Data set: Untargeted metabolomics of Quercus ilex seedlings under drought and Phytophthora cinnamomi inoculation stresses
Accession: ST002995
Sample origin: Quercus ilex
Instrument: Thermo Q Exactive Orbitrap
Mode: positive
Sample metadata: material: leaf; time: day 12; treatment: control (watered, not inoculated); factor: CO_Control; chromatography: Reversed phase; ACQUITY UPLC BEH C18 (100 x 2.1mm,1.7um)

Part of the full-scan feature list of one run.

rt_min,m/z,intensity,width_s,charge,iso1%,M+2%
5.23,483.1466,8.6e6,3,1,20,5
5.23,465.2324,3.6e6,3,1,23,-
5.23,447.2218,2.1e6,3,1,21,-
5.23,482.2589,1.9e6,3,1,28,-
5.23,475.1778,1.7e6,3,1,18,35
5.23,211.0963,1.6e6,4,-,-,-
5.24,371.1671,5.4e6,3,1,16,-
5.24,639.0947,2.7e6,3,1,29,-
5.24,348.2012,2.5e6,3,1,18,-
5.24,445.2650,1.7e6,3,1,26,-
5.24,477.1935,9.7e6,3,1,22,5
5.24,169.1220,9.2e6,3,1,12,-
5.24,353.1566,3.4e6,8,1,18,-
5.25,197.0807,4.2e6,3,1,10,-
5.25,355.1722,3.5e6,3,1,17,-
5.25,545.1987,2.7e6,3,1,30,-
5.25,540.2433,1.8e6,3,1,29,-
5.25,447.1467,1.6e6,3,1,24,-
5.25,489.1571,5.0e6,3,1,20,-
5.25,589.2247,2.6e6,2,1,31,13
5.25,461.1623,1.5e6,6,1,19,-
5.25,584.2693,1.5e6,3,1,37,-
5.26,317.1379,2.6e6,4,1,19,-
5.26,505.2034,2.2e6,2,1,26,-
5.26,375.1619,2.0e6,3,1,16,-
5.26,227.1638,8.8e6,3,1,14,-
5.26,389.2164,6.4e6,3,1,20,-
5.26,211.1301,5.7e6,3,1,11,-
5.26,347.1484,3.6e6,3,1,25,-
5.26,182.1900,2.7e6,3,1,15,-
5.26,171.1376,2.4e6,3,-,-,-
5.26,501.1935,2.2e6,6,1,22,-
5.27,409.1826,5.2e6,3,1,21,-
5.27,211.1689,3.4e6,3,1,14,-
5.27,581.2196,1.8e6,3,1,32,-
5.28,463.1779,7.2e6,3,1,20,-
5.28,583.2140,2.0e6,4,1,28,-
5.28,275.0909,3.0e6,3,1,19,-
5.28,223.0936,2.3e6,2,-,-,-
5.28,571.1988,1.9e6,3,1,30,-
5.28,465.1361,1.7e6,4,1,22,-
5.29,487.1779,3.1e6,3,1,21,-
5.30,415.2085,1.1e7,2,1,25,3
5.30,179.1064,6.6e6,3,1,12,-
5.30,214.1434,1.8e6,3,-,-,-
5.31,357.1878,5.9e6,3,1,18,-
5.31,473.1776,5.2e6,2,1,26,-
5.31,317.1954,4.6e6,3,1,15,-
5.31,331.1534,2.8e6,3,1,21,-
5.31,352.2324,2.6e6,2,1,17,-
5.31,361.1387,1.7e6,3,1,19,-
5.31,155.1427,1.6e6,3,-,-,-
5.31,406.1490,8.1e6,3,1,20,4
5.31,451.1955,2.8e6,3,1,27,-
5.32,249.1457,1.8e6,3,-,-,-
5.32,478.1700,2.1e6,3,1,29,-
5.32,465.1720,2.0e6,3,1,27,-
5.32,195.1014,1.9e6,3,-,-,-
5.33,177.0907,5.3e6,3,1,11,-
5.33,212.1278,4.7e6,2,1,11,-
5.33,457.0369,3.2e6,4,1,20,-
5.33,359.7631,1.6e6,3,2,42,-
5.33,142.1224,3.7e6,3,1,9,-
5.33,348.7722,3.5e6,3,2,36,-
5.33,510.2537,2.0e6,3,1,23,-
5.34,303.0131,1.2e7,3,1,16,-
5.34,515.2090,1.1e7,3,1,26,4
5.34,493.2271,3.1e6,3,1,27,-
5.35,211.1690,1.4e7,3,1,13,-
5.35,364.1960,1.3e7,3,1,16,3
5.35,193.1585,1.1e7,4,1,13,-
5.35,355.1722,1.1e7,3,1,18,-
5.35,181.1219,5.0e6,3,1,11,-
5.35,489.2300,3.9e6,7,1,27,-
5.35,329.1589,3.3e6,4,1,17,-
5.35,451.1568,2.8e6,3,1,20,-
5.35,605.2194,2.5e6,3,1,31,-
5.35,371.1672,2.2e6,4,1,15,-
5.35,392.2268,2.0e6,3,-,-,-
5.36,135.1166,9.7e6,3,1,11,-
5.36,413.2139,7.6e6,4,1,21,-
5.36,267.1562,5.2e6,3,1,13,-
5.36,267.1223,3.1e6,3,1,15,-
5.36,498.4005,2.9e6,2,1,29,-
5.36,139.1115,2.7e6,3,-,-,-
5.36,183.1014,2.6e6,3,-,-,-
5.36,408.2586,2.1e6,3,1,21,-
5.36,350.2168,2.0e6,4,1,16,-
5.36,433.1674,2.0e6,3,1,21,34
5.36,229.1794,1.8e6,3,-,-,-
5.36,470.3695,1.5e6,2,1,24,-
5.36,527.1362,2.3e6,3,1,23,-
5.36,185.1171,2.1e6,4,-,-,-
5.36,145.0857,1.5e6,5,-,-,-
5.36,335.1331,1.4e6,5,-,-,-
5.37,209.1144,4.0e6,3,1,13,-
5.37,225.1092,2.1e6,3,-,-,-
5.38,123.1166,9.5e6,5,1,10,-
5.38,662.2221,8.2e6,3,1,40,11
5.38,515.1880,4.0e6,3,1,29,9
5.38,481.2273,2.8e6,3,1,21,-
5.38,510.2326,1.6e6,3,1,30,-
5.38,498.2536,7.1e6,3,1,24,-
5.38,543.1488,3.9e6,3,1,31,-
5.38,465.1716,3.1e6,3,1,23,-
5.38,331.1358,2.8e6,3,1,17,-
5.38,260.0907,2.7e6,3,2,23,-
5.38,411.1982,2.1e6,4,1,23,-
5.39,501.1933,3.4e6,4,1,24,-
5.39,383.1306,2.7e6,3,1,18,-
5.39,378.1752,1.7e6,3,1,19,-
5.40,417.1724,2.7e6,3,1,19,-
5.40,412.2170,1.7e6,3,-,-,-
5.40,423.1855,1.5e6,3,1,22,-
5.40,458.2224,1.4e6,2,-,-,-
5.41,515.2091,1.4e7,3,1,25,3
5.41,475.2171,2.9e6,3,1,20,-
5.41,441.1960,2.0e6,3,1,23,103
5.41,247.1301,8.7e6,3,1,15,-
5.41,207.1377,6.8e6,4,1,14,-
5.41,137.0959,6.2e6,3,1,10,-
5.41,107.0853,5.2e6,4,1,9,-
5.41,189.1270,4.3e6,3,1,14,-
5.41,161.1322,2.8e6,3,1,15,-
5.41,123.0802,2.1e6,4,-,-,-
5.42,449.1775,1.0e7,3,1,23,4
5.42,584.4372,3.8e6,3,1,34,7
5.42,225.1481,3.4e6,5,1,14,-
5.42,292.7223,3.3e6,3,2,37,-
5.42,147.1166,1.5e6,4,-,-,-
5.43,175.1478,4.4e6,10,1,15,-
5.43,309.1305,4.0e6,3,1,14,-
5.43,251.1613,2.2e6,2,1,13,-
5.43,153.0907,1.7e6,4,-,-,-
5.43,519.1674,1.5e6,3,-,-,-
5.44,249.1458,1.2e7,3,1,13,-
5.44,401.1565,2.6e6,2,1,23,-
5.45,467.1517,3.7e6,4,1,22,-
5.45,545.1621,3.2e6,3,1,30,-
5.46,353.1566,1.3e7,3,1,18,2
5.46,563.2301,4.3e6,4,1,25,-
5.46,193.0857,3.3e6,3,1,11,8
5.46,348.2011,2.8e6,3,1,15,-
5.46,187.1325,2.2e6,3,-,-,-
5.46,475.1778,4.9e6,3,1,20,-
5.46,209.1144,4.6e6,7,1,10,-
5.46,471.0527,3.4e6,4,1,22,-
5.47,363.1433,1.2e7,3,1,20,3
5.47,547.1779,9.0e6,3,1,26,6
5.47,129.0543,3.1e6,21,-,-,-
5.47,131.0489,2.7e6,6,1,9,-
5.47,370.1548,2.5e6,6,-,-,-
5.47,162.0910,1.7e6,3,-,-,-
5.47,163.0751,6.0e6,9,1,11,-
5.47,466.0971,3.1e6,3,1,27,-
5.47,542.2225,2.7e6,3,1,27,-
5.47,373.2215,2.2e6,3,1,18,-
5.48,147.0438,6.6e6,8,1,10,-
5.48,309.0964,3.0e6,7,1,16,-
5.48,575.1728,2.6e6,3,1,27,-
5.48,179.0700,2.5e6,10,-,-,-
5.48,407.1308,2.5e6,3,1,19,-
5.48,173.1322,1.8e6,4,-,-,-
5.48,575.2302,1.5e6,5,1,24,-
5.49,433.2062,4.8e6,3,1,21,-
5.49,451.2167,3.2e6,3,1,23,-
5.49,211.0963,2.2e6,3,-,-,-
5.50,465.1021,7.2e6,3,-,-,-
5.50,443.1904,5.1e6,3,1,22,-
5.50,545.1987,2.0e6,2,1,27,-
5.50,361.1640,5.1e6,3,1,22,-
5.50,263.1274,5.0e6,3,1,15,-
5.50,465.1724,3.1e6,3,1,24,-
5.50,487.0840,2.8e6,3,-,-,-
5.50,355.1721,2.4e6,8,1,18,-
5.50,575.2090,2.1e6,3,1,32,-
5.50,303.0494,1.9e6,3,1,16,-
5.50,233.1169,1.8e6,3,1,17,-
5.51,389.1778,4.7e6,3,1,18,-
5.51,371.2058,3.9e6,3,1,20,-
5.51,205.1432,2.3e6,3,-,-,-
5.51,393.1878,2.0e6,2,-,-,-
5.51,341.1379,1.9e6,3,1,21,-
5.51,397.1639,2.8e6,4,1,26,-
5.51,519.2040,2.3e6,3,1,19,-
5.51,451.1573,1.5e6,5,-,-,-
5.52,371.1671,8.2e6,3,1,17,-
5.52,289.0702,2.6e6,4,1,17,-
5.53,545.1621,3.7e6,3,1,28,-
5.53,189.1271,3.5e6,4,1,13,-
5.53,402.1835,2.3e6,3,2,43,-
5.53,247.1300,3.5e6,6,1,15,-
5.54,227.1637,6.5e6,3,1,14,-
5.54,571.1987,4.3e6,3,1,27,-
5.54,244.1903,1.8e6,3,-,-,-
5.54,171.1376,1.5e6,3,-,-,-
5.54,449.0706,7.1e6,3,1,23,-
5.54,455.2114,2.7e6,3,1,22,-
5.54,211.1299,2.1e6,3,-,-,-
5.54,437.2009,1.6e6,3,1,22,-
5.55,225.1844,6.4e6,3,1,18,-
5.55,251.1612,5.9e6,2,-,-,-
5.55,597.2296,4.3e6,3,1,34,-
5.55,531.2037,2.1e6,4,1,30,-
5.55,387.2005,1.9e6,3,1,19,-
5.55,207.1014,1.8e6,3,-,-,-
5.55,99.0438,1.7e6,3,-,-,-
5.55,601.1176,1.5e6,3,1,33,-
5.55,249.1457,1.5e7,3,1,14,-
5.55,348.2011,9.1e6,3,1,17,-
5.55,151.1114,7.5e6,3,-,-,-
5.55,119.0853,5.7e6,3,-,-,-
5.55,183.1376,3.3e6,3,1,12,-
5.55,165.1635,3.1e6,2,1,11,-
5.55,95.0853,2.8e6,3,-,-,-
5.55,137.1322,2.8e6,3,1,12,-
5.55,85.0645,2.4e6,3,-,-,-
5.55,149.1322,2.2e6,3,-,-,-
5.55,272.2215,2.1e6,3,1,17,-
5.55,192.1460,1.7e6,3,-,-,-
5.55,313.1318,1.7e6,2,-,-,-
5.55,81.0696,1.6e6,3,-,-,-
5.56,533.2195,8.1e6,3,1,24,5
5.56,461.1621,3.1e6,3,1,22,-
5.56,376.2323,2.4e6,3,1,19,-
5.56,163.1478,2.4e6,3,-,-,-
5.56,415.1577,1.6e6,4,-,-,-
5.56,471.1828,1.8e6,3,-,-,-
5.57,507.2039,3.0e6,7,-,-,-
5.57,303.0493,7.8e6,3,1,16,-
5.57,585.2742,7.7e6,3,1,29,7
5.57,487.0838,7.5e6,3,1,26,4
5.57,501.1932,6.7e6,3,1,25,-
5.57,602.3008,2.3e6,3,1,28,-
5.57,521.2007,2.3e6,3,1,27,-
5.57,479.2120,1.9e6,3,1,25,-
5.58,200.1430,6.2e6,3,1,16,-
5.58,413.2139,3.2e6,3,1,20,-
5.58,312.1141,1.9e6,3,2,37,-
5.58,93.0696,1.6e6,7,-,-,-
5.58,301.0338,1.5e6,3,-,-,-
5.58,406.2428,1.7e6,3,1,23,-
5.58,253.1405,1.6e6,3,-,-,-
5.58,255.0899,1.5e6,3,-,-,-
5.59,193.1196,8.4e6,3,1,10,-
5.59,465.2322,6.6e6,5,1,25,-
5.59,447.2218,4.2e6,4,1,20,-
5.59,437.1410,4.1e6,3,1,23,-
5.59,293.1014,1.6e6,4,-,-,-
5.61,601.2091,6.5e6,3,1,28,6
5.61,251.1613,5.8e6,3,1,14,-
5.61,137.0594,2.6e6,4,-,-,-
5.62,515.1879,2.7e6,3,1,26,-
5.62,167.0699,2.6e6,3,-,-,-
5.62,273.0752,2.3e6,3,-,-,-
5.62,317.1015,2.0e6,12,1,20,-
5.62,227.1272,1.9e6,3,-,-,-
5.63,123.0802,1.1e7,3,1,11,-
5.63,453.3202,1.0e7,2,1,27,4
5.63,125.0958,1.0e7,3,1,9,-
5.63,137.0958,8.4e6,3,1,11,-
5.63,83.0853,7.1e6,3,1,7,-
5.63,141.0907,4.9e6,3,1,10,-
5.63,97.1010,4.4e6,3,-,-,-
5.63,343.1424,4.4e6,3,1,17,-
5.63,437.1223,4.2e6,3,1,31,-
5.63,358.1066,3.7e6,3,1,23,-
5.63,95.0853,3.1e6,3,-,-,-
5.63,244.1902,2.9e6,3,1,12,-
5.63,435.1278,2.6e6,3,1,22,-
5.63,105.0696,2.3e6,3,-,-,-
5.63,435.3097,1.8e6,2,-,-,-
5.63,327.1648,1.5e6,3,-,-,-
5.63,119.0853,1.1e7,3,1,10,-
5.63,223.1688,9.0e6,3,1,15,-
5.63,173.1321,8.8e6,3,1,12,-
5.63,121.1009,8.7e6,3,1,10,-
5.63,163.1478,8.3e6,3,1,13,-
5.63,311.1160,8.1e6,3,1,13,-
5.63,149.1322,7.8e6,3,1,12,-
5.63,109.0646,5.8e6,3,1,7,-
5.63,359.2154,4.5e6,2,2,36,-
5.63,241.1793,4.2e6,3,1,14,-
5.63,135.0801,4.2e6,3,-,-,-
5.63,147.1165,4.0e6,3,-,-,-
5.63,139.1115,3.2e6,3,-,-,-
5.63,489.1933,2.7e6,3,1,24,-
5.63,185.1169,2.6e6,3,-,-,-
5.63,165.0907,2.1e6,4,-,-,-
5.63,417.2991,2.0e6,2,-,-,-
5.63,83.0488,2.0e6,3,-,-,-
5.63,165.1271,1.9e6,3,-,-,-
5.63,472.2938,1.7e6,2,2,72,-
5.63,385.1462,1.6e6,3,-,-,-
5.63,139.0751,1.5e6,3,-,-,-
5.64,225.1481,1.1e7,3,1,12,-
5.64,547.2351,6.1e6,3,1,28,7
5.64,525.2532,2.6e6,3,1,26,16
5.64,495.1125,2.5e6,3,1,26,-
5.64,597.2745,1.6e6,3,-,-,-
5.65,555.2638,8.3e6,3,1,25,8
5.65,517.2246,4.5e6,3,1,27,-
5.65,619.2561,2.8e6,3,1,33,-
5.65,459.2198,1.5e6,3,-,-,-
5.65,572.2902,3.2e6,3,1,29,-
5.65,405.3140,2.6e6,3,2,47,-
5.65,297.1091,2.3e6,3,2,31,-
5.65,416.3050,1.7e6,3,2,44,-
5.65,362.7695,1.6e6,3,2,42,-
5.66,147.0437,2.7e6,8,-,-,-
5.66,331.1533,2.7e6,3,1,22,-
5.66,387.2006,1.8e6,3,1,21,-
5.66,421.1461,5.2e6,3,1,20,-
5.67,662.2222,1.6e6,3,1,38,-
5.67,241.0678,1.5e6,3,-,-,-
5.67,603.2036,7.7e6,3,1,30,8
5.67,209.0806,5.0e6,4,1,10,-
5.67,411.1854,2.3e6,3,1,18,-
5.67,223.1326,1.6e6,7,-,-,-
5.68,419.1694,8.0e6,3,1,25,-
5.68,265.1067,4.7e6,3,1,13,-
5.68,598.2485,4.5e6,3,1,29,-
5.68,428.2120,4.0e6,3,-,-,-
5.68,114.0911,2.3e6,3,-,-,-
5.68,145.0857,2.3e6,3,-,-,-
5.68,393.1749,2.0e6,3,-,-,-
5.68,205.0857,1.7e6,3,-,-,-
5.68,288.2277,1.6e6,3,-,-,-
5.68,335.1330,2.7e6,3,1,18,-
5.68,237.1845,2.0e6,3,1,20,-
5.68,389.1798,1.7e6,4,-,-,-
5.69,167.1064,1.1e7,3,1,12,-
5.69,571.1988,9.8e6,3,1,26,-
5.69,369.1514,7.1e6,3,1,17,37
5.69,364.1960,2.2e6,3,-,-,-
5.69,609.2299,1.6e6,3,1,39,-
5.69,303.1222,1.5e6,3,-,-,-
5.69,311.1485,8.2e6,4,1,17,-
5.69,429.1730,6.9e6,4,1,20,-
5.69,252.0932,2.9e6,3,2,28,-
5.69,229.0856,2.5e6,3,1,16,-
5.69,505.2250,1.5e6,4,1,24,-
5.70,447.2217,7.7e6,3,1,22,-
5.70,465.2324,6.5e6,3,1,25,-
5.70,482.2588,6.3e6,3,1,25,-
5.71,209.1144,6.5e6,3,1,10,-
5.72,477.1935,7.4e6,3,1,22,-
5.72,347.1484,5.4e6,4,1,22,-
5.72,345.1327,4.8e6,3,1,22,-
5.72,371.1671,4.8e6,3,1,19,-
5.72,375.1432,4.5e6,4,1,24,-
5.72,451.1567,4.4e6,4,1,25,-
5.72,127.1115,1.5e6,3,-,-,-
5.72,595.2140,4.5e6,4,1,34,-
5.72,366.2117,2.4e6,3,1,15,-
5.72,461.1775,1.4e6,3,1,27,-
5.73,265.1409,2.0e6,3,-,-,-
5.73,147.1166,1.8e6,4,-,-,-
5.73,247.1300,5.2e6,3,1,16,-
5.73,246.2060,3.2e6,3,1,13,-
5.73,289.1642,2.0e6,3,-,-,-
5.73,485.1986,2.0e6,3,1,27,-
5.73,586.3060,1.9e6,3,1,25,-
5.73,274.2372,1.5e6,3,-,-,-
5.74,175.1478,1.2e7,3,1,14,-
5.74,569.2795,8.4e6,4,1,29,-
5.74,445.1825,3.9e6,3,1,30,-
5.74,119.0853,3.8e6,3,1,12,-
5.74,189.1271,3.4e6,3,1,17,-
5.74,270.2059,1.6e6,3,-,-,-
5.74,149.1322,1.5e6,3,-,-,-
5.74,601.1178,1.1e7,3,1,32,7
5.74,435.0915,4.4e6,3,1,21,-
5.74,623.0997,2.3e6,3,1,31,-
5.75,328.2590,1.1e7,3,1,18,-
5.75,433.2061,7.1e6,4,1,23,-
5.75,413.2140,5.4e6,4,1,24,-
5.75,415.1956,5.3e6,3,1,24,-
5.75,397.1850,3.2e6,3,1,22,-
5.75,253.1430,1.8e6,4,-,-,-
5.75,385.1462,1.6e6,3,-,-,-
5.75,468.2432,6.8e6,3,1,20,-
5.75,245.0855,1.9e6,3,-,-,-
5.75,408.2586,1.8e6,3,-,-,-
5.75,432.1282,1.7e6,3,1,29,-
5.76,360.2551,5.3e6,3,2,42,-
5.76,427.1933,4.3e6,3,1,20,-
5.76,503.2090,4.0e6,10,-,-,-
5.76,335.1331,2.0e6,3,-,-,-
5.76,145.0857,1.9e6,3,-,-,-
5.76,225.1482,8.0e6,3,1,14,-
5.76,697.5211,4.9e6,3,1,41,8
5.76,577.2246,3.7e6,3,1,30,-
5.76,409.1829,3.1e6,4,-,-,-
5.76,163.1114,2.4e6,3,-,-,-
5.76,417.2115,1.5e6,3,-,-,-
5.77,423.2005,2.8e6,3,1,24,-
5.77,405.1900,1.8e6,3,1,25,-
5.77,572.2691,1.8e6,3,1,35,-
5.77,491.1727,2.7e6,3,-,-,-
